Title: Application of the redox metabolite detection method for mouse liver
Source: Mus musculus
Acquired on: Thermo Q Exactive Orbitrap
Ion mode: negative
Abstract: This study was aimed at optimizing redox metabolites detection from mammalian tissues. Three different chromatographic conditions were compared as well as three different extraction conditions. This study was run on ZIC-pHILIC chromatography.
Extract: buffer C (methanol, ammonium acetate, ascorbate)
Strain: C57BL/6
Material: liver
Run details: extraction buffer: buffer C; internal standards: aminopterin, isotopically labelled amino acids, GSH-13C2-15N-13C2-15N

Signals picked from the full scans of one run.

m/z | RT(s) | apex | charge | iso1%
684.088 | 560 | 4.0e4 | - | -
340.126 | 560 | 3.9e4 | - | -
383.101 | 560 | 3.8e4 | - | -
390.049 | 560 | 3.1e4 | - | -
239.140 | 560 | 3.1e4 | - | -
365.136 | 560 | 3.1e4 | - | -
266.151 | 560 | 3.0e4 | - | -
408.059 | 560 | 2.9e4 | - | -
381.074 | 560 | 2.6e4 | - | -
564.999 | 560 | 2.5e4 | - | -
327.180 | 560 | 2.4e4 | - | -
239.202 | 560 | 2.3e4 | - | -
341.073 | 561 | 2.7e4 | - | -
224.083 | 562 | 6.0e4 | - | -
600.071 | 562 | 5.9e4 | - | -
99.045 | 562 | 5.4e4 | - | -
418.093 | 562 | 5.4e4 | - | -
103.004 | 562 | 4.9e4 | - | -
111.020 | 562 | 4.3e4 | - | -
241.144 | 562 | 4.1e4 | - | -
137.024 | 562 | 4.0e4 | - | -
562.036 | 562 | 3.8e4 | - | -
349.058 | 562 | 3.6e4 | - | -
443.104 | 562 | 3.6e4 | - | -
111.045 | 562 | 3.4e4 | - | -
265.083 | 562 | 3.4e4 | - | -
117.056 | 562 | 3.1e4 | - | -
395.064 | 562 | 2.9e4 | - | -
396.960 | 562 | 2.3e4 | - | -
313.113 | 562 | 2.3e4 | - | -
682.131 | 562 | 2.3e4 | - | -
425.087 | 562 | 2.1e4 | - | -
442.183 | 562 | 2.0e4 | - | -
121.041 | 563 | 1.7e5 | - | -
578.089 | 563 | 9.7e4 | - | -
200.056 | 563 | 8.2e4 | - | -
374.054 | 563 | 7.0e4 | - | -
170.046 | 563 | 6.1e4 | - | -
475.055 | 563 | 4.9e4 | - | -
193.024 | 563 | 4.5e4 | - | -
141.019 | 563 | 3.9e4 | - | -
159.030 | 563 | 3.6e4 | - | -
206.031 | 563 | 3.6e4 | - | -
449.109 | 563 | 2.6e4 | - | -
464.991 | 563 | 2.5e4 | - | -
299.025 | 563 | 2.3e4 | - | -
364.089 | 564 | 9.5e4 | 1 | 9
356.060 | 564 | 2.1e4 | - | -
341.109 | 565 | 1.2e5 | - | -
356.977 | 565 | 6.7e4 | - | -
653.142 | 565 | 5.7e4 | 1 | 42
127.076 | 565 | 4.5e4 | - | -
170.028 | 565 | 4.4e4 | - | -
116.035 | 565 | 3.5e4 | - | -
526.073 | 565 | 3.2e4 | - | -
294.180 | 565 | 2.1e4 | - | -
969.191 | 566 | 9.2e4 | 1 | 49
74.024 | 566 | 8.4e4 | - | -
782.143 | 566 | 4.9e4 | - | -
220.147 | 566 | 4.8e4 | - | -
103.040 | 566 | 4.6e4 | - | -
86.025 | 566 | 4.6e4 | - | -
93.001 | 566 | 3.4e4 | - | -
116.080 | 566 | 3.1e4 | - | -
74.994 | 566 | 2.2e4 | - | -
261.073 | 566 | 2.2e4 | - | -
262.153 | 566 | 2.0e4 | - | -
504.091 | 567 | 1.1e5 | 1 | 22
286.060 | 568 | 1.5e5 | - | -
166.054 | 568 | 8.7e4 | - | -
481.101 | 568 | 8.0e4 | - | -
330.055 | 568 | 6.0e4 | - | -
332.062 | 568 | 4.9e4 | - | -
306.019 | 568 | 4.6e4 | - | -
326.188 | 568 | 4.3e4 | - | -
254.221 | 568 | 4.0e4 | - | -
340.125 | 568 | 3.7e4 | - | -
160.062 | 568 | 3.7e4 | - | -
611.147 | 568 | 2.5e4 | - | -
94.030 | 568 | 2.4e4 | - | -
153.533 | 569 | 1.3e5 | - | -
160.007 | 569 | 8.0e4 | - | -
153.033 | 569 | 4.2e4 | - | -
144.012 | 569 | 3.8e4 | - | -
321.130 | 569 | 3.6e4 | - | -
152.035 | 569 | 3.4e4 | - | -
254.066 | 569 | 2.8e4 | - | -
615.159 | 570 | 1.0e5 | 1 | 23
260.089 | 570 | 4.7e4 | - | -
652.115 | 570 | 3.0e4 | 1 | 56
143.046 | 571 | 1.7e5 | - | -
93.035 | 571 | 1.7e5 | - | -
228.099 | 571 | 1.5e5 | - | -
378.098 | 571 | 1.2e5 | 1 | 15
482.109 | 571 | 9.4e4 | 1 | 18
239.060 | 571 | 8.5e4 | - | -
328.047 | 571 | 7.6e4 | - | -
171.078 | 571 | 6.4e4 | - | -
167.046 | 571 | 6.0e4 | - | -
361.996 | 571 | 4.7e4 | - | -
154.015 | 571 | 4.6e4 | - | -
227.071 | 571 | 4.4e4 | - | -
231.044 | 571 | 4.0e4 | - | -
304.061 | 571 | 2.8e4 | - | -
135.541 | 572 | 1.6e5 | - | -
76.521 | 572 | 1.4e5 | - | -
177.034 | 572 | 1.3e5 | - | -
651.112 | 572 | 1.2e5 | - | -
197.057 | 572 | 1.2e5 | - | -
637.143 | 572 | 1.1e5 | 1 | 25
179.046 | 572 | 1.1e5 | - | -
185.057 | 572 | 9.6e4 | - | -
141.067 | 572 | 7.4e4 | - | -
163.062 | 572 | 6.3e4 | - | -
490.094 | 572 | 4.6e4 | - | -
658.129 | 572 | 4.3e4 | - | -
942.231 | 572 | 3.4e4 | - | -
631.180 | 572 | 3.0e4 | - | -
154.087 | 572 | 3.0e4 | - | -
70.574 | 572 | 2.7e4 | - | -
70.573 | 572 | 2.6e4 | - | -
135.056 | 572 | 2.2e4 | - | -
669.083 | 572 | 2.0e4 | - | -
306.053 | 574 | 1.8e5 | - | -
153.067 | 574 | 1.7e5 | - | -
344.024 | 574 | 1.4e5 | - | -
254.078 | 574 | 1.2e5 | - | -
306.105 | 574 | 1.2e5 | - | -
210.089 | 574 | 6.0e4 | - | -
262.087 | 574 | 5.2e4 | - | -
192.043 | 574 | 5.1e4 | - | -
371.066 | 574 | 4.7e4 | - | -
274.104 | 574 | 3.3e4 | - | -
242.221 | 574 | 3.0e4 | - | -
97.030 | 574 | 3.0e4 | - | -
382.101 | 574 | 2.7e4 | - | -
116.018 | 574 | 2.5e4 | - | -
299.044 | 574 | 2.4e4 | - | -
572.232 | 574 | 2.1e4 | - | -
488.028 | 574 | 2.1e4 | - | -
632.270 | 574 | 2.0e4 | - | -
498.104 | 575 | 1.7e5 | 1 | 30
657.127 | 575 | 1.6e5 | - | -
344.033 | 575 | 8.8e4 | - | -
309.084 | 575 | 6.8e4 | - | -
306.043 | 575 | 6.0e4 | - | -
679.111 | 575 | 5.3e4 | - | -
306.116 | 575 | 5.0e4 | - | -
673.093 | 575 | 4.4e4 | 1 | 31
175.035 | 575 | 4.3e4 | - | -
113.061 | 575 | 4.3e4 | - | -
103.999 | 575 | 4.0e4 | - | -
166.040 | 575 | 3.8e4 | - | -
473.113 | 575 | 3.4e4 | - | -
516.115 | 575 | 3.0e4 | - | -
159.066 | 575 | 2.7e4 | - | -
390.049 | 575 | 2.4e4 | - | -
659.125 | 575 | 2.1e4 | - | -
166.029 | 577 | 1.3e5 | - | -
285.002 | 577 | 9.3e4 | - | -
345.087 | 577 | 9.2e4 | - | -
184.961 | 577 | 6.7e4 | - | -
964.213 | 577 | 5.4e4 | - | -
254.698 | 577 | 2.6e4 | - | -
410.051 | 578 | 3.5e4 | - | -
418.070 | 578 | 1.5e5 | 1 | 14
88.004 | 578 | 8.5e4 | - | -
460.025 | 578 | 6.4e4 | - | -
337.078 | 578 | 4.2e4 | - | -
94.993 | 578 | 4.1e4 | - | -
364.995 | 578 | 3.8e4 | - | -
769.121 | 578 | 3.5e4 | - | -
287.017 | 578 | 3.4e4 | - | -
107.050 | 578 | 3.2e4 | - | -
328.973 | 578 | 3.1e4 | - | -
241.144 | 578 | 3.1e4 | - | -
303.013 | 578 | 3.0e4 | - | -
249.171 | 578 | 2.7e4 | - | -
125.900 | 578 | 2.3e4 | - | -
350.040 | 579 | 9.2e4 | - | -
310.963 | 579 | 2.9e4 | - | -
188.963 | 580 | 1.4e5 | - | -
521.132 | 580 | 1.0e5 | 1 | 19
235.122 | 580 | 4.6e4 | - | -
244.960 | 580 | 4.3e4 | - | -
557.082 | 580 | 4.2e4 | - | -
335.076 | 580 | 4.1e4 | - | -
213.143 | 580 | 3.3e4 | - | -
166.023 | 580 | 3.3e4 | - | -
168.012 | 580 | 2.9e4 | - | -
456.016 | 580 | 2.7e4 | - | -
298.047 | 580 | 2.6e4 | - | -
150.978 | 580 | 2.5e4 | - | -
107.934 | 580 | 2.4e4 | - | -
125.061 | 580 | 2.1e4 | - | -
480.093 | 580 | 2.0e4 | - | -
560.082 | 581 | 6.9e4 | 1 | 28
390.982 | 581 | 2.7e4 | - | -
264.109 | 581 | 2.7e4 | - | -
174.041 | 581 | 1.8e5 | - | -
